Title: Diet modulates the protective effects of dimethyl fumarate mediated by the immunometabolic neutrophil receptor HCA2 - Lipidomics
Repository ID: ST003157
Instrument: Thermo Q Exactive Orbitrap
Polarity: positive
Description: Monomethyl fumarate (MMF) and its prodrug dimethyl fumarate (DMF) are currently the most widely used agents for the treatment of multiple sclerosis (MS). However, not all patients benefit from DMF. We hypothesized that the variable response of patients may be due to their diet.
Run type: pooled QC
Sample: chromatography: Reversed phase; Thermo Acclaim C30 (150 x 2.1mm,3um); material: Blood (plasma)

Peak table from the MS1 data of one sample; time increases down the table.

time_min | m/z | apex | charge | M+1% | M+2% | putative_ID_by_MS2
1.21 | 716.4303 | 4.9e7 | - | - | - |
1.21 | 760.4562 | 4.6e7 | 2 | 66 | - |
1.21 | 738.4432 | 4.6e7 | 2 | 73 | - |
1.21 | 782.4687 | 4.5e7 | 2 | 62 | - |
1.21 | 804.4819 | 3.1e7 | 2 | 81 | - |
1.21 | 672.9061 | 2.5e7 | - | - | - |
1.21 | 826.4927 | 2.4e7 | 2 | 85 | - |
1.21 | 848.5079 | 1.7e7 | 2 | 60 | - |
1.21 | 650.8930 | 1.6e7 | - | - | - |
1.21 | 870.5211 | 1.3e7 | 2 | 74 | - |
1.25 | 762.9342 | 1.7e7 | 2 | 82 | - |
1.25 | 718.9084 | 1.6e7 | 2 | 87 | - |
1.25 | 784.9469 | 1.4e7 | 2 | 81 | - |
1.25 | 696.8949 | 1.4e7 | 2 | 77 | - |
1.25 | 674.8821 | 1.4e7 | 2 | 67 | - |
1.27 | 795.4108 | 9.2e7 | 2 | 67 | - |
1.27 | 773.3979 | 8.8e7 | 2 | 71 | - |
1.27 | 751.3851 | 7.8e7 | 2 | 74 | - |
1.27 | 729.3720 | 7.3e7 | 2 | 72 | - |
1.27 | 817.4238 | 7.2e7 | 2 | 82 | - |
1.27 | 743.3983 | 6.5e7 | 2 | 65 | - |
1.27 | 839.4366 | 6.3e7 | 2 | 88 | - |
1.27 | 765.4108 | 6.0e7 | 2 | 67 | - |
1.27 | 707.3592 | 6.0e7 | 2 | 76 | - |
1.27 | 699.3724 | 5.7e7 | 2 | 58 | - |
1.27 | 861.4497 | 5.6e7 | 2 | 96 | - |
1.27 | 787.4239 | 5.3e7 | 2 | 86 | - |
1.27 | 809.4368 | 5.3e7 | 2 | 67 | - |
1.27 | 721.3851 | 5.3e7 | 2 | 91 | - |
1.27 | 883.4627 | 4.9e7 | 2 | 83 | - |
1.27 | 685.3462 | 4.9e7 | 2 | 61 | - |
1.27 | 831.4499 | 4.1e7 | 2 | 89 | - |
1.27 | 781.3848 | 4.0e7 | 2 | 62 | - |
1.27 | 803.3973 | 3.7e7 | 2 | 76 | - |
1.27 | 825.4111 | 3.3e7 | 2 | 91 | - |
1.27 | 759.3717 | 3.3e7 | 2 | 67 | - |
1.27 | 663.3334 | 3.2e7 | 2 | 68 | - |
1.27 | 853.4625 | 3.1e7 | 2 | 100 | - |
1.27 | 905.4757 | 2.9e7 | 2 | 114 | - |
1.27 | 847.4236 | 2.9e7 | 2 | 90 | - |
1.27 | 737.3588 | 2.7e7 | 2 | 74 | - |
1.27 | 655.3468 | 2.5e7 | 2 | 95 | - |
1.27 | 869.4365 | 2.4e7 | 2 | 99 | - |
1.27 | 927.4885 | 2.4e7 | 2 | 91 | - |
1.27 | 633.3334 | 2.4e7 | 2 | 57 | - |
1.27 | 891.4498 | 2.3e7 | 2 | 80 | - |
1.27 | 715.3463 | 2.2e7 | 2 | 80 | - |
1.27 | 641.3206 | 2.2e7 | 2 | 72 | - |
1.27 | 919.5009 | 2.0e7 | 2 | 61 | - |
1.27 | 693.3329 | 1.9e7 | 2 | 48 | - |
1.27 | 913.4633 | 1.7e7 | 2 | 103 | - |
1.27 | 897.4897 | 1.6e7 | 2 | 97 | - |
1.27 | 611.3209 | 1.5e7 | - | - | - |
1.27 | 740.9211 | 1.5e7 | 2 | 83 | - |
1.27 | 941.5153 | 1.4e7 | 2 | 81 | - |
1.30 | 677.3595 | 4.7e7 | 2 | 54 | - |
1.30 | 875.4759 | 3.2e7 | 2 | 79 | - |
1.30 | 949.5017 | 1.8e7 | 2 | 80 | - |
1.30 | 1287.7045 | 1.6e7 | 1 | 61 | - |
1.30 | 1259.6514 | 1.6e7 | 1 | 50 | 25 |
1.30 | 1391.7300 | 1.6e7 | 1 | 66 | 43 |
1.30 | 1375.7544 | 1.5e7 | 1 | 56 | - |
1.30 | 1303.6764 | 1.4e7 | 1 | 71 | 30 |
1.30 | 1215.6268 | 1.3e7 | - | - | - |
1.69 | 279.1143 | 5.0e7 | 1 | 14 | 4 |
1.79 | 440.2743 | 2.7e7 | 1 | 23 | 3 | C20H43NO7P+
2.28 | 518.3214 | 4.5e7 | 1 | 30 | 5 | LPC 18:3, C26H48NO7P [M+H]+
2.32 | 468.3059 | 9.7e7 | 1 | 24 | 4 |
2.32 | 490.2877 | 1.3e7 | 1 | 25 | - | LPC 14:0, C22H46NO7P [M+Na]+
2.43 | 568.3368 | 2.8e8 | 1 | 32 | 7 |
2.43 | 494.3215 | 1.6e8 | 1 | 28 | 5 |
2.43 | 590.3185 | 1.9e7 | 1 | 29 | 6 |
2.47 | 1111.6651 | 2.8e7 | 1 | 45 | 23 |
2.47 | 1037.6507 | 1.8e7 | 1 | 49 | - |
2.47 | 1013.6517 | 1.8e7 | 1 | 70 | - |
2.52 | 1087.6665 | 8.4e7 | 1 | 58 | 21 |
2.52 | 1085.6484 | 2.4e7 | 1 | 71 | - |
2.52 | 566.3189 | 2.2e7 | 1 | 31 | - |
2.52 | 1109.6486 | 2.1e7 | 1 | 60 | - |
2.58 | 544.3370 | 8.5e8 | 1 | 31 | 7 |
2.58 | 526.3264 | 1.8e7 | 1 | 27 | - |
2.62 | 1063.6669 | 2.0e8 | 1 | 62 | 22 |
2.65 | 520.3371 | 1.9e9 | 1 | 30 | 5 |
2.65 | 1039.6672 | 3.8e8 | 1 | 59 | 21 |
2.65 | 502.3265 | 4.3e7 | 1 | 32 | 8 |
2.70 | 482.3214 | 1.3e7 | 1 | 26 | - |
2.74 | 1061.6482 | 6.1e7 | 1 | 59 | - |
2.76 | 455.2697 | 9.5e7 | 1 | 30 | 4 |
2.76 | 542.3184 | 4.0e7 | 1 | 28 | - |
2.85 | 1037.6474 | 1.5e7 | 1 | 56 | - |
2.88 | 1015.6609 | 1.8e7 | 1 | 44 | - |
2.93 | 546.3517 | 2.0e8 | 1 | 30 | 6 | C28H53NO7P+
2.93 | 570.3516 | 1.2e8 | 1 | 33 | - |
2.93 | 1042.6849 | 1.7e7 | - | - | - |
2.93 | 568.3336 | 1.7e7 | - | - | - |
2.98 | 518.3183 | 6.4e7 | 1 | 25 | - |
3.08 | 1013.6483 | 6.5e7 | 1 | 53 | - | C48H100N2NaO14P2+
3.08 | 1508.9781 | 2.1e7 | 1 | 102 | 47 |
3.13 | 496.3369 | 2.2e9 | 1 | 27 | 5 |
3.13 | 991.6670 | 5.6e8 | 1 | 55 | 16 | C48H101N2O14P2+
3.13 | 478.3263 | 6.7e7 | 1 | 33 | - |
3.19 | 1024.7260 | 3.2e7 | 1 | 66 | 18 |
3.23 | 529.3959 | 2.1e8 | 1 | 27 | 5 |
3.23 | 1017.6822 | 1.7e8 | 1 | 56 | 18 |
3.23 | 1039.6636 | 3.1e7 | 1 | 55 | - |
3.23 | 528.3896 | 1.5e7 | - | - | - |
3.30 | 522.3524 | 1.4e9 | 1 | 29 | 5 |
3.30 | 1043.6976 | 2.1e8 | 1 | 57 | 19 | C52H105N2O14P2+
3.30 | 1050.7413 | 4.6e7 | 1 | 69 | 20 |
3.30 | 504.3416 | 3.9e7 | 1 | 27 | - |
3.35 | 1065.6790 | 5.4e7 | 1 | 56 | 23 | C52H104N2NaO14P2+
3.35 | 544.3339 | 4.4e7 | 1 | 28 | - |
3.44 | 659.7645 | 1.9e7 | 3 | 91 | - |
3.44 | 674.4396 | 1.6e7 | 3 | 109 | - |
3.44 | 689.1153 | 1.4e7 | 3 | 108 | - |
3.49 | 548.3674 | 4.6e7 | 1 | 32 | 7 |
3.49 | 914.5910 | 2.6e7 | 2 | 98 | - |
3.49 | 630.4139 | 2.3e7 | 3 | 94 | - |
3.49 | 645.0893 | 2.1e7 | 3 | 95 | - |
3.49 | 936.6042 | 1.7e7 | 2 | 104 | - |
3.54 | 870.5651 | 3.7e7 | 2 | 101 | - |
3.54 | 892.5781 | 3.4e7 | 2 | 88 | - |
3.54 | 615.7385 | 1.7e7 | 3 | 92 | - |
3.58 | 848.5521 | 4.0e7 | 2 | 91 | - |
3.58 | 826.5391 | 3.4e7 | 2 | 89 | - |
3.58 | 482.3574 | 3.1e7 | 1 | 25 | 4 | C24H53NO6P+
3.63 | 510.3523 | 5.2e7 | 1 | 28 | 5 |
3.63 | 804.5263 | 2.4e7 | 2 | 89 | - |
3.68 | 782.5135 | 1.7e7 | 2 | 80 | - |
3.72 | 616.1731 | 2.7e7 | 1 | 41 | 8 |
3.72 | 508.3735 | 2.1e7 | 1 | 29 | - |
3.90 | 546.3504 | 1.5e8 | 1 | 29 | 5 |
4.00 | 524.3687 | 2.8e9 | 1 | 29 | 5 |
4.00 | 1047.7302 | 6.0e8 | 1 | 58 | 19 | C52H109N2O14P2+
4.00 | 1069.7118 | 1.4e8 | 1 | 67 | 20 | C52H108N2NaO14P2+
4.00 | 506.3581 | 7.1e7 | 1 | 29 | 6 | C26H53NO6P+
4.00 | 1593.0728 | 4.5e7 | 1 | 102 | 48 |
4.00 | 1331.3926 | 2.1e7 | 2 | 159 | - |
4.00 | 1593.5755 | 1.9e7 | 2 | 241 | - |
4.00 | 1070.2138 | 1.6e7 | 1 | 25 | - |
4.05 | 1073.7463 | 1.6e7 | 1 | 67 | - |
4.09 | 550.3837 | 5.5e7 | 1 | 34 | 6 | LPC 20:1, C28H56NO7P [M+H]+
4.09 | 482.3221 | 1.4e7 | 1 | 22 | - |
4.14 | 487.2773 | 3.5e7 | 1 | 25 | 4 |
4.40 | 538.3861 | 3.2e7 | 1 | 30 | 6 |
4.80 | 574.3835 | 1.6e7 | 1 | 32 | 6 |
4.84 | 552.4016 | 2.8e7 | 1 | 32 | 6 | LPC 20:0, C28H58NO7P [M+H]+
4.84 | 622.4433 | 1.9e7 | 1 | 34 | 7 | C32H65NO8P+
5.75 | 647.5125 | 1.6e7 | 1 | 40 | 9 | C35H71N2O6P [M+H]+
5.79 | 650.4759 | 2.1e7 | 1 | 39 | 8 | C34H69NO8P+
6.93 | 675.5435 | 5.7e7 | 1 | 42 | 9 |
6.93 | 778.5375 | 2.6e7 | 1 | 46 | - | C44H76NO8P [M+H]+
6.93 | 697.5250 | 2.0e7 | 1 | 42 | 9 | C37H75N2NaO6P+
7.04 | 700.4880 | 1.4e7 | 1 | 39 | 10 | PC 28:0, C36H72NO8P [M+Na]+
7.08 | 678.5061 | 7.7e7 | 1 | 41 | 10 |
7.08 | 854.5682 | 5.3e7 | 1 | 57 | 17 | C50H81NO8P+
7.08 | 1372.7937 | 1.4e7 | 1 | 72 | 33 |
7.12 | 804.5522 | 5.7e7 | 1 | 50 | - | C46H79NO8P+
7.16 | 701.5583 | 1.0e8 | 1 | 44 | 10 | C39H77N2O6P [M+H]+
7.16 | 723.5398 | 3.1e7 | 1 | 45 | 10 | C39H77N2NaO6P+
7.19 | 704.5212 | 4.9e7 | 1 | 42 | 10 | C38H75NO8P+
7.27 | 754.5370 | 1.0e8 | 1 | 47 | 12 |
7.27 | 776.5187 | 1.7e7 | 1 | 45 | - |
7.44 | 830.5681 | 2.1e8 | 1 | 53 | 15 |
7.44 | 780.5524 | 1.8e8 | 1 | 49 | - | C44H78NO8P [M+H]+
7.44 | 852.5494 | 3.2e7 | 1 | 52 | - |
7.44 | 802.5342 | 3.0e7 | 1 | 47 | - |
7.44 | 608.4639 | 1.9e7 | 1 | 36 | 6 | LPC 24:0, C32H66NO7P [M+H]+
7.48 | 730.5372 | 2.6e8 | 1 | 44 | 11 |
7.48 | 752.5189 | 4.2e7 | 1 | 47 | - |
7.62 | 805.5555 | 1.9e7 | - | - | - |
7.62 | 711.5398 | 1.4e7 | 1 | 44 | 9 |
7.68 | 756.5526 | 4.5e8 | 1 | 47 | 13 |
7.68 | 689.5578 | 5.7e7 | 1 | 45 | 10 |
7.68 | 778.5341 | 5.5e7 | 1 | 47 | - | C42H78NO8P [M+Na]+
7.68 | 792.5518 | 1.5e7 | 1 | 55 | 15 | C45H79NO8P+
7.73 | 806.5677 | 8.5e8 | 1 | 51 | 14 | C46H81NO8P+
7.73 | 828.5485 | 9.2e7 | 1 | 48 | - | C46H80NO8P [M+Na]+
7.73 | 1562.1119 | 1.7e7 | 1 | 102 | - |
7.73 | 1612.1271 | 1.7e7 | 1 | 103 | 56 |
7.73 | 1634.1097 | 1.5e7 | 1 | 105 | 61 |
7.73 | 1584.0941 | 1.4e7 | 1 | 101 | - |
7.89 | 599.5021 | 6.3e7 | 1 | 44 | 10 |
7.89 | 876.5576 | 2.8e7 | 1 | 55 | - |
7.89 | 719.5686 | 1.5e7 | 1 | 44 | - | C39H79N2O7P [M+H]+
7.99 | 782.5686 | 1.3e9 | 1 | 49 | 13 |
7.99 | 804.5495 | 1.1e8 | 1 | 48 | - |
7.99 | 1564.1282 | 4.4e7 | 1 | 94 | 48 |
7.99 | 625.5180 | 2.7e7 | 1 | 47 | 11 | C41H69O4+
7.99 | 1586.1098 | 2.5e7 | 1 | 88 | 79 |
7.99 | 902.5738 | 1.5e7 | 1 | 50 | 14 |
8.06 | 856.5833 | 4.9e7 | 1 | 55 | 17 | C50H83NO8P+
8.06 | 768.5536 | 3.5e7 | 1 | 48 | 13 |
8.11 | 575.5024 | 2.1e7 | 1 | 39 | - | C37H68O5 [M+H-H2O]+
8.22 | 794.5679 | 2.0e7 | 1 | 50 | 14 | C45H80NO8P [M+H]+
8.27 | 744.5534 | 1.0e8 | 1 | 46 | 12 |
8.27 | 778.5349 | 4.3e7 | 1 | 46 | - |
8.27 | 758.5593 | 4.0e7 | - | - | - |
8.33 | 1194.8167 | 4.2e7 | 1 | 81 | 34 |
8.44 | 806.5683 | 3.9e9 | 1 | 51 | 15 | PC 38:6, C46H80NO8P [M+H]+
